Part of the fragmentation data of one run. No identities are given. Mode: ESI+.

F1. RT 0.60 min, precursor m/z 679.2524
| peak_mz | rel. int. |
| ---: | ---: |
| 337.1035 | 57 |
| 338.0930 | 7 |
| 338.1076 | 10 |
| 338.6595 | 8 |
| 345.0400 | 7 |
| 362.8332 | 8 |
| 365.1382 | 100 |
| 366.1389 | 54 |
| 367.1430 | 7 |
| 429.9861 | 8 |

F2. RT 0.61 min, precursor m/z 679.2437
| peak_mz | rel. int. |
| ---: | ---: |
| 337.1035 | 100 |
| 338.1037 | 16 |
| 365.1373 | 81 |
| 366.1415 | 45 |
| 398.0361 | 12 |
| 403.9398 | 10 |
| 478.9965 | 9 |
| 541.5632 | 10 |
| 574.8178 | 9 |
| 644.2708 | 9 |

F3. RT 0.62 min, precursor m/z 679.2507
| peak_mz | rel. int. |
| ---: | ---: |
| 244.1035 | 6 |
| 300.9977 | 6 |
| 337.1034 | 62 |
| 338.1140 | 10 |
| 365.0732 | 7 |
| 365.1391 | 100 |
| 366.1092 | 5 |
| 366.1408 | 15 |
| 367.1457 | 12 |
| 535.9065 | 5 |

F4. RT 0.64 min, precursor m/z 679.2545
| peak_mz | rel. int. |
| ---: | ---: |
| 246.8707 | 7 |
| 288.8793 | 6 |
| 305.0815 | 6 |
| 335.1643 | 7 |
| 337.0770 | 17 |
| 337.1029 | 52 |
| 338.1083 | 16 |
| 365.1356 | 100 |
| 366.1404 | 9 |
| 382.2938 | 5 |

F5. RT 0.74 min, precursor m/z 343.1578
| peak_mz | rel. int. |
| ---: | ---: |
| 105.0329 | 29 |
| 112.9943 | 12 |
| 113.0522 | 7 |
| 119.0839 | 8 |
| 163.0775 | 100 |
| 164.0678 | 7 |
| 225.1159 | 8 |
| 263.9811 | 6 |
| 286.0961 | 7 |
| 319.0034 | 8 |

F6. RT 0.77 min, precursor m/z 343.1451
| peak_mz | rel. int. |
| ---: | ---: |
| 105.0319 | 25 |
| 163.0755 | 100 |
| 164.0758 | 10 |
| 177.0149 | 7 |
| 185.1241 | 6 |
| 209.9704 | 6 |
| 251.1460 | 6 |
| 261.0130 | 7 |
| 265.0390 | 7 |
| 302.9902 | 8 |

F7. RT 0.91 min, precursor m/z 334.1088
| peak_mz | rel. int. |
| ---: | ---: |
| 100.0156 | 2 |
| 105.0328 | 13 |
| 148.9840 | 3 |
| 149.0285 | 3 |
| 149.0596 | 100 |
| 150.0621 | 14 |
| 175.0708 | 2 |
| 214.9297 | 2 |

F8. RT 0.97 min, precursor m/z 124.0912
| peak_mz | rel. int. |
| ---: | ---: |
| 78.0339 | 100 |
| 84.9558 | 55 |
| 107.0596 | 100 |
| 108.0403 | 90 |

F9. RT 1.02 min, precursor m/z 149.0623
| peak_mz | rel. int. |
| ---: | ---: |
| 96.0497 | 1 |
| 105.0325 | 17 |
| 106.0379 | 2 |
| 120.9823 | 1 |
| 142.9876 | 2 |
| 149.0603 | 100 |

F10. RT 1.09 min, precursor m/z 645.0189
| peak_mz | rel. int. |
| ---: | ---: |
| 337.1034 | 100 |
| 338.1241 | 57 |
| 417.0874 | 41 |
| 432.9896 | 41 |
| 480.9070 | 49 |
| 523.9536 | 52 |
| 524.4192 | 46 |
| 582.9904 | 48 |
| 598.1898 | 61 |
| 622.0181 | 72 |

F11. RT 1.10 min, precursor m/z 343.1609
| peak_mz | rel. int. |
| ---: | ---: |
| 84.0914 | 8 |
| 95.0520 | 9 |
| 105.0324 | 36 |
| 145.0620 | 8 |
| 163.0757 | 100 |
| 164.0779 | 25 |
| 201.0086 | 8 |
| 307.0052 | 8 |
| 314.0150 | 9 |
| 341.2627 | 9 |

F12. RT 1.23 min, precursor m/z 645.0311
| peak_mz | rel. int. |
| ---: | ---: |
| 91.0546 | 33 |
| 105.0331 | 37 |
| 214.2320 | 40 |
| 228.9951 | 43 |
| 276.1218 | 33 |
| 297.9971 | 35 |
| 337.1097 | 100 |
| 430.0300 | 51 |
| 516.1027 | 48 |
| 610.3853 | 35 |

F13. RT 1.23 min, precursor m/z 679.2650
| peak_mz | rel. int. |
| ---: | ---: |
| 149.0606 | 4 |
| 289.9612 | 4 |
| 337.1033 | 41 |
| 338.0875 | 5 |
| 338.1064 | 8 |
| 339.2261 | 4 |
| 365.1373 | 100 |
| 365.9163 | 5 |
| 366.1382 | 17 |
| 622.0162 | 6 |

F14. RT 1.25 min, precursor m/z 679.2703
| peak_mz | rel. int. |
| ---: | ---: |
| 336.9626 | 4 |
| 337.1047 | 50 |
| 338.1119 | 6 |
| 365.1351 | 100 |
| 366.1367 | 16 |
| 370.0664 | 4 |
| 408.9533 | 4 |
| 485.0758 | 4 |
| 500.4558 | 4 |
| 551.9133 | 5 |

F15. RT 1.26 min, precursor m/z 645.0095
| peak_mz | rel. int. |
| ---: | ---: |
| 215.9690 | 22 |
| 311.8856 | 23 |
| 319.0877 | 20 |
| 325.6612 | 23 |
| 334.0919 | 24 |
| 337.1023 | 41 |
| 351.9359 | 28 |
| 420.3153 | 23 |
| 554.1840 | 24 |
| 645.0143 | 100 |

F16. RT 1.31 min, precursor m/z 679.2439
| peak_mz | rel. int. |
| ---: | ---: |
| 275.9325 | 8 |
| 337.1021 | 75 |
| 338.1120 | 10 |
| 365.1368 | 100 |
| 365.9157 | 8 |
| 366.1376 | 28 |
| 366.2032 | 8 |
| 367.1378 | 7 |
| 539.9983 | 7 |
| 598.9748 | 10 |

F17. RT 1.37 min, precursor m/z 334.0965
| peak_mz | rel. int. |
| ---: | ---: |
| 105.0315 | 9 |
| 149.0601 | 100 |
| 150.0646 | 17 |
| 151.1847 | 2 |
| 175.0278 | 2 |
| 195.9652 | 2 |
| 197.0065 | 2 |
| 270.0877 | 2 |
| 294.8427 | 2 |

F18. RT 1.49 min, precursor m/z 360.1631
| peak_mz | rel. int. |
| ---: | ---: |
| 105.0318 | 27 |
| 129.0710 | 9 |
| 149.0432 | 9 |
| 163.0479 | 10 |
| 163.0750 | 100 |
| 164.0767 | 8 |
| 221.0274 | 10 |
| 323.0558 | 8 |
| 332.8806 | 8 |
| 339.0034 | 9 |

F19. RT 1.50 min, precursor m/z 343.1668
| peak_mz | rel. int. |
| ---: | ---: |
| 105.0344 | 31 |
| 106.0371 | 5 |
| 163.0331 | 7 |
| 163.0765 | 100 |
| 164.0764 | 12 |
| 165.0839 | 6 |
| 239.0681 | 10 |
| 256.9936 | 8 |
| 257.9536 | 6 |
| 315.8891 | 6 |

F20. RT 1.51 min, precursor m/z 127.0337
| peak_mz | rel. int. |
| ---: | ---: |
| 84.9603 | 100 |
| 102.9688 | 42 |
| 109.0272 | 12 |

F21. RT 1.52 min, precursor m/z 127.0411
| peak_mz | rel. int. |
| ---: | ---: |
| 82.0661 | 9 |
| 84.9601 | 16 |
| 97.0253 | 5 |
| 102.9724 | 7 |
| 109.0257 | 16 |
| 120.9735 | 8 |
| 127.0394 | 100 |

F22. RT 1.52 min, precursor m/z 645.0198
| peak_mz | rel. int. |
| ---: | ---: |
| 149.0581 | 100 |
| 164.9265 | 51 |
| 278.8422 | 49 |
| 306.9887 | 61 |
| 337.0946 | 88 |
| 353.8787 | 57 |
| 470.8992 | 53 |
| 525.4608 | 57 |
| 531.4493 | 55 |
| 557.7123 | 61 |

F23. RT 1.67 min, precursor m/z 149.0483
| peak_mz | rel. int. |
| ---: | ---: |
| 88.0370 | 10 |
| 95.0491 | 14 |
| 105.0339 | 100 |
| 110.9675 | 19 |

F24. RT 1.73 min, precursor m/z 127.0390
| peak_mz | rel. int. |
| ---: | ---: |
| 80.9953 | 9 |
| 84.9600 | 15 |
| 102.9712 | 12 |
| 108.0421 | 8 |
| 127.0386 | 100 |

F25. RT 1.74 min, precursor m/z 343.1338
| peak_mz | rel. int. |
| ---: | ---: |
| 105.0349 | 37 |
| 151.8630 | 10 |
| 163.0765 | 100 |
| 166.0603 | 6 |
| 182.9968 | 14 |
| 192.9819 | 8 |
| 194.0333 | 7 |
| 221.1171 | 8 |
| 316.8896 | 8 |
| 331.2131 | 8 |

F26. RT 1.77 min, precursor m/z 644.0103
| peak_mz | rel. int. |
| ---: | ---: |
| 138.9716 | 9 |
| 142.9549 | 10 |
| 145.0506 | 7 |
| 329.1765 | 7 |
| 338.0950 | 7 |
| 353.0694 | 11 |
| 356.9440 | 8 |
| 461.4456 | 8 |
| 526.8388 | 7 |
| 644.0054 | 100 |

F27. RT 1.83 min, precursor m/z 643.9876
| peak_mz | rel. int. |
| ---: | ---: |
| 293.0761 | 41 |
| 317.0149 | 44 |
| 332.1599 | 61 |
| 348.9016 | 37 |
| 367.3816 | 37 |
| 393.9837 | 33 |
| 473.1937 | 37 |
| 515.1382 | 37 |
| 641.0083 | 100 |
| 641.1319 | 36 |

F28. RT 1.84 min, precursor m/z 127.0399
| peak_mz | rel. int. |
| ---: | ---: |
| 80.0512 | 5 |
| 84.9615 | 22 |
| 85.9617 | 5 |
| 86.9563 | 4 |
| 102.9707 | 10 |
| 109.0403 | 8 |
| 114.0280 | 5 |
| 127.0397 | 100 |

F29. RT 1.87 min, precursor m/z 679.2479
| peak_mz | rel. int. |
| ---: | ---: |
| 337.1013 | 41 |
| 338.0511 | 5 |
| 338.1119 | 5 |
| 365.1367 | 100 |
| 366.0921 | 4 |
| 366.1455 | 27 |
| 367.1187 | 6 |
| 516.8186 | 4 |
| 569.4009 | 5 |
| 570.7753 | 5 |

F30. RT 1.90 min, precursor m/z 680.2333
| peak_mz | rel. int. |
| ---: | ---: |
| 197.0128 | 6 |
| 219.9303 | 5 |
| 337.1082 | 52 |
| 338.1013 | 6 |
| 365.0905 | 7 |
| 365.1346 | 100 |
| 366.1351 | 15 |
| 449.5233 | 6 |
| 497.1452 | 8 |
| 608.2401 | 6 |

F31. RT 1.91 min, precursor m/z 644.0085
| peak_mz | rel. int. |
| ---: | ---: |
| 149.0567 | 8 |
| 160.9796 | 9 |
| 183.0419 | 9 |
| 315.1224 | 13 |
| 365.1292 | 10 |
| 414.8571 | 9 |
| 500.5565 | 11 |
| 576.5344 | 9 |
| 602.0579 | 8 |
| 644.0065 | 100 |

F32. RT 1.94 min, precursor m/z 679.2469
| peak_mz | rel. int. |
| ---: | ---: |
| 267.0585 | 6 |
| 337.1045 | 86 |
| 337.1431 | 8 |
| 338.1029 | 17 |
| 365.1316 | 100 |
| 365.2225 | 8 |
| 366.1413 | 37 |
| 394.3634 | 7 |
| 442.9669 | 7 |
| 487.3709 | 6 |

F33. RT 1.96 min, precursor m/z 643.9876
| peak_mz | rel. int. |
| ---: | ---: |
| 149.0626 | 37 |
| 284.0761 | 41 |
| 289.9902 | 39 |
| 313.9226 | 39 |
| 416.4454 | 35 |
| 457.4179 | 37 |
| 468.5424 | 49 |
| 554.0956 | 44 |
| 600.0453 | 44 |
| 641.0031 | 100 |

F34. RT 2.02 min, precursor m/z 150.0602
| peak_mz | rel. int. |
| ---: | ---: |
| 77.0380 | 34 |
| 89.0475 | 10 |
| 105.0338 | 100 |
| 105.0510 | 19 |
| 106.0357 | 12 |
| 116.9671 | 13 |
| 131.9855 | 9 |
| 132.0996 | 23 |
| 133.0859 | 12 |
| 144.9840 | 11 |

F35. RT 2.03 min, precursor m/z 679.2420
| peak_mz | rel. int. |
| ---: | ---: |
| 229.2270 | 4 |
| 337.0537 | 7 |
| 337.1029 | 37 |
| 365.0956 | 4 |
| 365.1367 | 100 |
| 366.1373 | 10 |
| 367.1371 | 4 |
| 464.0979 | 4 |
| 646.7665 | 4 |
| 672.1409 | 4 |

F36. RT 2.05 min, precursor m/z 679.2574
| peak_mz | rel. int. |
| ---: | ---: |
| 336.9534 | 5 |
| 337.1036 | 47 |
| 338.1080 | 8 |
| 365.0050 | 4 |
| 365.1360 | 100 |
| 365.2841 | 6 |
| 366.1451 | 19 |
| 422.9958 | 5 |
| 543.9250 | 5 |
| 587.7683 | 4 |

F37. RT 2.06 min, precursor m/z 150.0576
| peak_mz | rel. int. |
| ---: | ---: |
| 80.9914 | 6 |
| 95.0837 | 8 |
| 104.0069 | 7 |
| 105.0332 | 100 |
| 106.0364 | 9 |
| 119.0172 | 7 |
| 132.0075 | 22 |
| 147.0035 | 10 |

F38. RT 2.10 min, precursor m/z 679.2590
| peak_mz | rel. int. |
| ---: | ---: |
| 337.1048 | 54 |
| 338.1070 | 6 |
| 365.1372 | 100 |
| 366.1405 | 17 |
| 367.1397 | 4 |
| 374.8398 | 5 |
| 537.9156 | 4 |
| 574.0461 | 4 |
| 577.6533 | 5 |
| 585.8992 | 4 |

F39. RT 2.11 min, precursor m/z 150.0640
| peak_mz | rel. int. |
| ---: | ---: |
| 88.9493 | 8 |
| 97.9916 | 11 |
| 105.0134 | 13 |
| 105.0338 | 91 |
| 106.0348 | 6 |
| 132.1010 | 6 |
| 137.0325 | 15 |
| 140.9406 | 7 |
| 150.0621 | 100 |

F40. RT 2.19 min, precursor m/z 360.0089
| peak_mz | rel. int. |
| ---: | ---: |
| 105.0333 | 28 |
| 149.0602 | 14 |
| 155.0824 | 8 |
| 163.0490 | 7 |
| 163.0765 | 100 |
| 179.0674 | 10 |
| 239.0595 | 8 |
| 283.1081 | 7 |
| 337.1988 | 10 |
| 338.0106 | 15 |

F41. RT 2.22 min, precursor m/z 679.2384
| peak_mz | rel. int. |
| ---: | ---: |
| 107.0663 | 5 |
| 185.0683 | 4 |
| 337.0454 | 6 |
| 337.1007 | 48 |
| 338.1091 | 15 |
| 349.7198 | 4 |
| 365.1382 | 100 |
| 366.1373 | 33 |
| 523.8988 | 4 |
| 537.0089 | 5 |

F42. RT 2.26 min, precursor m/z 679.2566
| peak_mz | rel. int. |
| ---: | ---: |
| 312.0161 | 5 |
| 328.0410 | 6 |
| 337.1057 | 58 |
| 338.1042 | 13 |
| 339.1032 | 8 |
| 365.1369 | 100 |
| 366.1333 | 23 |
| 456.8150 | 6 |
| 475.9116 | 8 |
| 608.4149 | 8 |

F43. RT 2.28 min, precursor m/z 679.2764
| peak_mz | rel. int. |
| ---: | ---: |
| 194.0025 | 7 |
| 337.1088 | 67 |
| 338.1076 | 13 |
| 365.1339 | 100 |
| 366.1439 | 13 |
| 367.1245 | 7 |
| 373.0727 | 8 |
| 577.4305 | 8 |
| 594.9471 | 7 |
| 628.8723 | 7 |

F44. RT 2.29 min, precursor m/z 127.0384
| peak_mz | rel. int. |
| ---: | ---: |
| 84.9592 | 92 |
| 99.0440 | 11 |
| 102.9639 | 9 |
| 110.0720 | 7 |
| 114.0424 | 11 |
| 120.9781 | 6 |
| 127.0357 | 100 |

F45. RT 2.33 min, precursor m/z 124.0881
| peak_mz | rel. int. |
| ---: | ---: |
| 80.0508 | 5 |
| 83.0610 | 13 |
| 96.9956 | 7 |
| 102.9480 | 9 |
| 108.0435 | 6 |
| 119.0154 | 9 |
| 124.0877 | 100 |

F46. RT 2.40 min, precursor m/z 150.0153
| peak_mz | rel. int. |
| ---: | ---: |
| 90.9002 | 17 |
| 105.0326 | 100 |
| 116.0609 | 20 |
| 132.1038 | 19 |
| 138.0279 | 28 |
| 150.0122 | 64 |

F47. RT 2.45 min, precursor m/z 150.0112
| peak_mz | rel. int. |
| ---: | ---: |
| 99.9588 | 15 |
| 105.0339 | 100 |
| 106.0358 | 21 |
| 107.0248 | 18 |
| 124.9920 | 20 |
| 125.0417 | 18 |
| 132.0022 | 15 |
| 132.0344 | 18 |
| 146.0301 | 46 |
| 150.0109 | 73 |

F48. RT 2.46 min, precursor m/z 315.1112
| peak_mz | rel. int. |
| ---: | ---: |
| 105.0331 | 11 |
| 149.0597 | 100 |
| 150.0638 | 11 |

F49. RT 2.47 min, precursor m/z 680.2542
| peak_mz | rel. int. |
| ---: | ---: |
| 149.0552 | 6 |
| 209.0214 | 5 |
| 337.0515 | 6 |
| 337.1032 | 51 |
| 338.1123 | 17 |
| 365.0963 | 12 |
| 365.1367 | 100 |
| 366.1400 | 17 |
| 374.9027 | 6 |
| 435.9543 | 5 |

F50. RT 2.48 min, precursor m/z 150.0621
| peak_mz | rel. int. |
| ---: | ---: |
| 100.0235 | 11 |
| 105.0320 | 100 |
| 106.0370 | 31 |
| 127.0469 | 11 |
| 129.0281 | 20 |
| 133.0892 | 13 |
| 133.1023 | 12 |
| 136.9783 | 18 |
| 150.0600 | 49 |

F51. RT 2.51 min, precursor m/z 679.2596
| peak_mz | rel. int. |
| ---: | ---: |
| 337.1086 | 39 |
| 338.1057 | 10 |
| 352.8575 | 4 |
| 365.1364 | 100 |
| 366.1396 | 24 |
| 406.9514 | 4 |
| 409.9660 | 6 |
| 442.9831 | 4 |
| 525.9656 | 4 |
| 558.2624 | 4 |

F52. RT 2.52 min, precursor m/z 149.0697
| peak_mz | rel. int. |
| ---: | ---: |
| 105.0333 | 100 |
| 106.0401 | 7 |
| 122.0157 | 8 |
| 131.0439 | 9 |

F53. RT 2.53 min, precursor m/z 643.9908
| peak_mz | rel. int. |
| ---: | ---: |
| 83.0162 | 63 |
| 149.0594 | 56 |
| 150.0607 | 54 |
| 273.0343 | 100 |
| 301.9379 | 54 |
| 338.1078 | 63 |
| 403.2081 | 56 |
| 492.9641 | 57 |
| 537.8685 | 54 |
| 547.5009 | 59 |

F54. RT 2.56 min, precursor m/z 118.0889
| peak_mz | rel. int. |
| ---: | ---: |
| 96.9963 | 2 |
| 118.0873 | 100 |

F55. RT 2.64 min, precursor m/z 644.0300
| peak_mz | rel. int. |
| ---: | ---: |
| 149.0558 | 88 |
| 193.0455 | 56 |
| 337.1056 | 100 |
| 338.1086 | 54 |
| 366.1523 | 56 |
| 491.2128 | 58 |
| 514.5359 | 54 |
| 517.6723 | 68 |
| 530.8584 | 68 |
| 586.1985 | 58 |

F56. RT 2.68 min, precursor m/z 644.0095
| peak_mz | rel. int. |
| ---: | ---: |
| 307.1000 | 9 |
| 333.1307 | 10 |
| 336.9331 | 9 |
| 337.1093 | 10 |
| 349.0531 | 10 |
| 413.9281 | 8 |
| 424.3893 | 11 |
| 496.7465 | 8 |
| 616.0506 | 9 |
| 644.0128 | 100 |

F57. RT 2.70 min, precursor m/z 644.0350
| peak_mz | rel. int. |
| ---: | ---: |
| 149.0569 | 100 |
| 231.0605 | 55 |
| 259.2096 | 75 |
| 268.0610 | 79 |
| 282.9401 | 53 |
| 309.1582 | 57 |
| 341.2846 | 53 |
| 356.2474 | 49 |
| 420.4021 | 72 |
| 594.9250 | 53 |

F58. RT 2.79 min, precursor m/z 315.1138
| peak_mz | rel. int. |
| ---: | ---: |
| 105.0328 | 13 |
| 149.0593 | 100 |
| 150.0622 | 11 |

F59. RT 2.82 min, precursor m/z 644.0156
| peak_mz | rel. int. |
| ---: | ---: |
| 209.0513 | 11 |
| 224.9847 | 8 |
| 329.9473 | 13 |
| 337.1077 | 12 |
| 364.9156 | 10 |
| 391.1045 | 8 |
| 461.8737 | 9 |
| 491.9526 | 8 |
| 565.3964 | 10 |
| 644.0138 | 100 |

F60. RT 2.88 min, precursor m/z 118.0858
| peak_mz | rel. int. |
| ---: | ---: |
| 107.9493 | 3 |
| 118.0859 | 100 |

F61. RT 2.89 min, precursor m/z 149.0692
| peak_mz | rel. int. |
| ---: | ---: |
| 77.0395 | 4 |
| 82.0154 | 5 |
| 105.0328 | 100 |
| 106.0377 | 5 |
| 109.0284 | 6 |
| 122.0234 | 7 |

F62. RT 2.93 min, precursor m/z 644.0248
| peak_mz | rel. int. |
| ---: | ---: |
| 105.0365 | 60 |
| 149.0626 | 100 |
| 197.0134 | 81 |
| 259.0874 | 58 |
| 319.1860 | 67 |
| 331.1272 | 60 |
| 346.9792 | 58 |
| 357.0982 | 65 |
| 365.1437 | 79 |
| 536.3418 | 65 |

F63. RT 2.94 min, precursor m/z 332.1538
| peak_mz | rel. int. |
| ---: | ---: |
| 105.0343 | 13 |
| 149.0595 | 100 |
| 150.0614 | 12 |
| 151.0679 | 2 |

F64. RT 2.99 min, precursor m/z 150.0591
| peak_mz | rel. int. |
| ---: | ---: |
| 99.0021 | 13 |
| 105.0315 | 100 |
| 117.0210 | 15 |
| 134.0652 | 11 |
| 135.9927 | 12 |
| 137.0071 | 12 |

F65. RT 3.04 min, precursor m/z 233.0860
| peak_mz | rel. int. |
| ---: | ---: |
| 105.0314 | 36 |
| 177.0905 | 44 |
| 190.0950 | 36 |
| 195.1593 | 52 |
| 206.9646 | 52 |
| 212.0078 | 100 |
| 212.8501 | 42 |
| 217.1504 | 48 |
| 227.9568 | 50 |
| 229.9993 | 58 |

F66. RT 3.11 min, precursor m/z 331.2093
| peak_mz | rel. int. |
| ---: | ---: |
| 105.0321 | 11 |
| 111.0424 | 2 |
| 148.9575 | 3 |
| 149.0603 | 100 |
| 150.0620 | 11 |
| 183.0758 | 2 |
| 295.1637 | 4 |
| 315.1172 | 3 |
| 329.1923 | 6 |
| 331.2082 | 56 |

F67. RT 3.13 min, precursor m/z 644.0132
| peak_mz | rel. int. |
| ---: | ---: |
| 297.3725 | 9 |
| 337.0989 | 16 |
| 338.9091 | 9 |
| 460.4388 | 12 |
| 476.0269 | 8 |
| 518.0219 | 9 |
| 545.0082 | 9 |
| 641.0065 | 18 |
| 641.5375 | 9 |
| 644.0079 | 100 |

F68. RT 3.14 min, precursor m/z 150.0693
| peak_mz | rel. int. |
| ---: | ---: |
| 77.0362 | 12 |
| 81.0304 | 13 |
| 105.0349 | 100 |
| 107.0417 | 13 |
| 127.0863 | 10 |
| 131.9275 | 10 |
| 132.0054 | 24 |
| 133.0096 | 16 |
| 134.0627 | 18 |
| 136.9612 | 24 |

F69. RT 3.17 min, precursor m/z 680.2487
| peak_mz | rel. int. |
| ---: | ---: |
| 171.0666 | 10 |
| 236.0474 | 7 |
| 329.2210 | 7 |
| 337.1100 | 66 |
| 337.9518 | 9 |
| 338.1078 | 31 |
| 365.1335 | 100 |
| 366.1372 | 32 |
| 530.0919 | 7 |
| 564.0251 | 7 |

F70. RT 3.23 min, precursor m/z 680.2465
| peak_mz | rel. int. |
| ---: | ---: |
| 228.0869 | 5 |
| 322.0977 | 5 |
| 337.1063 | 74 |
| 338.0647 | 4 |
| 338.1106 | 5 |
| 365.1348 | 100 |
| 366.1412 | 11 |
| 369.1530 | 4 |
| 526.7479 | 4 |
| 602.0535 | 7 |

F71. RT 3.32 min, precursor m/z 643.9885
| peak_mz | rel. int. |
| ---: | ---: |
| 131.0014 | 76 |
| 163.0751 | 76 |
| 240.0635 | 88 |
| 249.0540 | 68 |
| 310.0266 | 93 |
| 326.0209 | 93 |
| 326.0815 | 73 |
| 337.0958 | 100 |
| 374.8940 | 71 |
| 426.0977 | 78 |

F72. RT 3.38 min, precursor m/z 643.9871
| peak_mz | rel. int. |
| ---: | ---: |
| 266.9955 | 77 |
| 285.0186 | 87 |
| 286.8048 | 74 |
| 311.1500 | 100 |
| 315.1202 | 74 |
| 331.1547 | 74 |
| 437.5066 | 87 |
| 491.4153 | 97 |
| 511.1364 | 92 |
| 513.1662 | 77 |

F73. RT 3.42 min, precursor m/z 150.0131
| peak_mz | rel. int. |
| ---: | ---: |
| 97.0091 | 14 |
| 105.0342 | 100 |
| 116.9673 | 11 |
| 127.9343 | 17 |
| 128.0210 | 14 |
| 150.0145 | 63 |

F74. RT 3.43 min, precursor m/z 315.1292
| peak_mz | rel. int. |
| ---: | ---: |
| 105.0326 | 13 |
| 149.0600 | 100 |
| 150.0618 | 14 |

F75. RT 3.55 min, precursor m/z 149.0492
| peak_mz | rel. int. |
| ---: | ---: |
| 88.0130 | 13 |
| 105.0333 | 100 |
| 107.0489 | 15 |
| 132.0037 | 8 |
| 138.0603 | 19 |
| 139.0064 | 16 |
| 145.8625 | 21 |

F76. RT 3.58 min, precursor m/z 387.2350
| peak_mz | rel. int. |
| ---: | ---: |
| 168.8596 | 17 |
| 189.0915 | 18 |
| 196.9340 | 15 |
| 285.0768 | 25 |
| 297.0995 | 18 |
| 334.1044 | 17 |
| 342.9721 | 16 |
| 361.9836 | 17 |
| 365.0051 | 17 |
| 387.2325 | 100 |

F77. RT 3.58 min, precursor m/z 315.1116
| peak_mz | rel. int. |
| ---: | ---: |
| 105.0336 | 12 |
| 106.0402 | 3 |
| 149.0592 | 100 |
| 150.0617 | 12 |

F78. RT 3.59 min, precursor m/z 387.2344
| peak_mz | rel. int. |
| ---: | ---: |
| 235.0158 | 10 |
| 251.0097 | 8 |
| 252.9157 | 9 |
| 264.3231 | 9 |
| 307.7048 | 11 |
| 317.0381 | 9 |
| 327.0905 | 7 |
| 337.0161 | 7 |
| 366.9940 | 11 |
| 387.2353 | 100 |

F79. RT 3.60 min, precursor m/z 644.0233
| peak_mz | rel. int. |
| ---: | ---: |
| 213.0669 | 100 |
| 235.1998 | 79 |
| 339.1931 | 79 |
| 445.0692 | 79 |
| 484.5727 | 68 |
| 531.9072 | 89 |
| 542.0601 | 79 |
| 556.0828 | 68 |
| 600.1328 | 68 |
| 617.9797 | 74 |

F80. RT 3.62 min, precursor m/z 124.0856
| peak_mz | rel. int. |
| ---: | ---: |
| 80.0502 | 5 |
| 83.0618 | 15 |
| 84.0463 | 6 |
| 84.9585 | 5 |
| 100.9403 | 4 |
| 107.0593 | 4 |
| 113.9630 | 4 |
| 124.0859 | 100 |

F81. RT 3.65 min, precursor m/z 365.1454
| peak_mz | rel. int. |
| ---: | ---: |
| 107.0658 | 74 |
| 180.8990 | 100 |
| 181.0751 | 61 |
| 214.9027 | 67 |
| 214.9557 | 67 |
| 233.0106 | 74 |
| 245.1352 | 65 |
| 269.0977 | 61 |
| 328.9830 | 65 |
| 357.2361 | 74 |

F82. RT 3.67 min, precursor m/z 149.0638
| peak_mz | rel. int. |
| ---: | ---: |
| 105.0328 | 12 |
| 106.0353 | 1 |
| 106.9432 | 1 |
| 111.9433 | 2 |
| 114.9827 | 2 |
| 130.0510 | 2 |
| 131.9332 | 1 |
| 136.0231 | 1 |
| 137.0311 | 2 |
| 149.0600 | 100 |

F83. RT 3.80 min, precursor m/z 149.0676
| peak_mz | rel. int. |
| ---: | ---: |
| 77.0364 | 10 |
| 99.0030 | 6 |
| 102.0878 | 9 |
| 105.0327 | 100 |
| 106.0346 | 17 |
| 108.9114 | 5 |
| 118.9195 | 9 |
| 130.0784 | 7 |
| 132.0049 | 8 |
| 137.0405 | 8 |

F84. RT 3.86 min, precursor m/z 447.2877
| peak_mz | rel. int. |
| ---: | ---: |
| 99.9873 | 60 |
| 139.0636 | 76 |
| 218.9783 | 60 |
| 296.9341 | 100 |
| 337.0986 | 62 |
| 353.1381 | 80 |
| 363.8994 | 67 |
| 393.9128 | 71 |
| 407.0612 | 96 |
| 412.4868 | 64 |

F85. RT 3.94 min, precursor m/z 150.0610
| peak_mz | rel. int. |
| ---: | ---: |
| 105.0330 | 84 |
| 106.0350 | 11 |
| 110.9700 | 12 |
| 128.0237 | 12 |
| 137.0289 | 21 |
| 140.0300 | 13 |
| 150.0590 | 100 |

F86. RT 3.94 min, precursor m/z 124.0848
| peak_mz | rel. int. |
| ---: | ---: |
| 84.0403 | 5 |
| 100.9506 | 5 |
| 124.0863 | 100 |

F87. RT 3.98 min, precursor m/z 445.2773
| peak_mz | rel. int. |
| ---: | ---: |
| 89.0734 | 14 |
| 98.0181 | 8 |
| 188.0448 | 10 |
| 225.0683 | 10 |
| 257.2913 | 8 |
| 344.9975 | 10 |
| 366.0250 | 8 |
| 388.9132 | 8 |
| 443.2190 | 9 |
| 445.2766 | 100 |

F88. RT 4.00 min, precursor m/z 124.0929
| peak_mz | rel. int. |
| ---: | ---: |
| 84.9597 | 35 |
| 111.9978 | 100 |

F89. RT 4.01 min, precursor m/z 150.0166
| peak_mz | rel. int. |
| ---: | ---: |
| 99.0026 | 10 |
| 105.0347 | 100 |
| 106.0350 | 8 |
| 122.0182 | 8 |
| 128.0181 | 18 |
| 139.0174 | 15 |
| 143.9947 | 10 |
| 150.0135 | 38 |

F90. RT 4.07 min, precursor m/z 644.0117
| peak_mz | rel. int. |
| ---: | ---: |
| 89.0570 | 11 |
| 328.1585 | 11 |
| 331.9880 | 9 |
| 407.0583 | 11 |
| 415.2711 | 9 |
| 461.0734 | 9 |
| 542.6195 | 10 |
| 580.3472 | 10 |
| 641.0163 | 10 |
| 644.0125 | 100 |

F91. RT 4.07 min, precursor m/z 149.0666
| peak_mz | rel. int. |
| ---: | ---: |
| 104.0088 | 12 |
| 105.0328 | 100 |
| 112.0341 | 18 |
| 125.0265 | 19 |
| 128.0183 | 14 |

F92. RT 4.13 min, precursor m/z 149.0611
| peak_mz | rel. int. |
| ---: | ---: |
| 78.9962 | 3 |
| 97.0362 | 4 |
| 99.0414 | 2 |
| 104.9586 | 2 |
| 105.0344 | 45 |
| 105.9614 | 2 |
| 106.0350 | 4 |
| 130.0942 | 5 |
| 131.9769 | 3 |
| 149.0598 | 100 |

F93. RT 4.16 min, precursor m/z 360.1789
| peak_mz | rel. int. |
| ---: | ---: |
| 89.0021 | 11 |
| 105.0322 | 30 |
| 141.0015 | 11 |
| 161.0995 | 10 |
| 162.0935 | 11 |
| 163.0754 | 100 |
| 227.0215 | 10 |
| 275.0066 | 9 |
| 277.1339 | 10 |
| 349.8805 | 9 |

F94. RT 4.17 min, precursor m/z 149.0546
| peak_mz | rel. int. |
| ---: | ---: |
| 95.0894 | 13 |
| 105.0336 | 100 |
| 123.0610 | 14 |
| 131.9992 | 9 |
| 138.0425 | 14 |

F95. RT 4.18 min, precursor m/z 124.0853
| peak_mz | rel. int. |
| ---: | ---: |
| 79.0447 | 6 |
| 83.0620 | 7 |
| 84.9595 | 5 |
| 100.0328 | 4 |
| 102.9671 | 6 |
| 124.0864 | 100 |

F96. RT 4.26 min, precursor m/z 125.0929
| peak_mz | rel. int. |
| ---: | ---: |
| 75.0230 | 73 |
| 84.9594 | 100 |
| 98.0607 | 68 |
| 112.0357 | 52 |

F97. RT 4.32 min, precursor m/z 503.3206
| peak_mz | rel. int. |
| ---: | ---: |
| 117.0952 | 11 |
| 175.1275 | 10 |
| 219.1164 | 14 |
| 237.0679 | 12 |
| 283.0005 | 11 |
| 307.0978 | 9 |
| 337.1054 | 9 |
| 350.2723 | 13 |
| 437.4095 | 10 |
| 503.3218 | 100 |

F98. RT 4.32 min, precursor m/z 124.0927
| peak_mz | rel. int. |
| ---: | ---: |
| 80.0470 | 55 |
| 84.9592 | 100 |
| 102.9689 | 55 |

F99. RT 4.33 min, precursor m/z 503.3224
| peak_mz | rel. int. |
| ---: | ---: |
| 134.0089 | 8 |
| 146.1025 | 10 |
| 206.9904 | 8 |
| 291.2188 | 9 |
| 334.1665 | 10 |
| 352.3489 | 8 |
| 353.1074 | 9 |
| 389.6878 | 8 |
| 448.1589 | 8 |
| 503.3174 | 100 |

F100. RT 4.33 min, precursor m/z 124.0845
| peak_mz | rel. int. |
| ---: | ---: |
| 89.0613 | 3 |
| 97.0226 | 3 |
| 107.0719 | 5 |
| 113.9640 | 4 |
| 124.0864 | 100 |

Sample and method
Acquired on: impact
This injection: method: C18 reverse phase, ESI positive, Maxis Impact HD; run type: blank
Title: Malawi Legume Study
Tags: Stool, metabolomics
Accession: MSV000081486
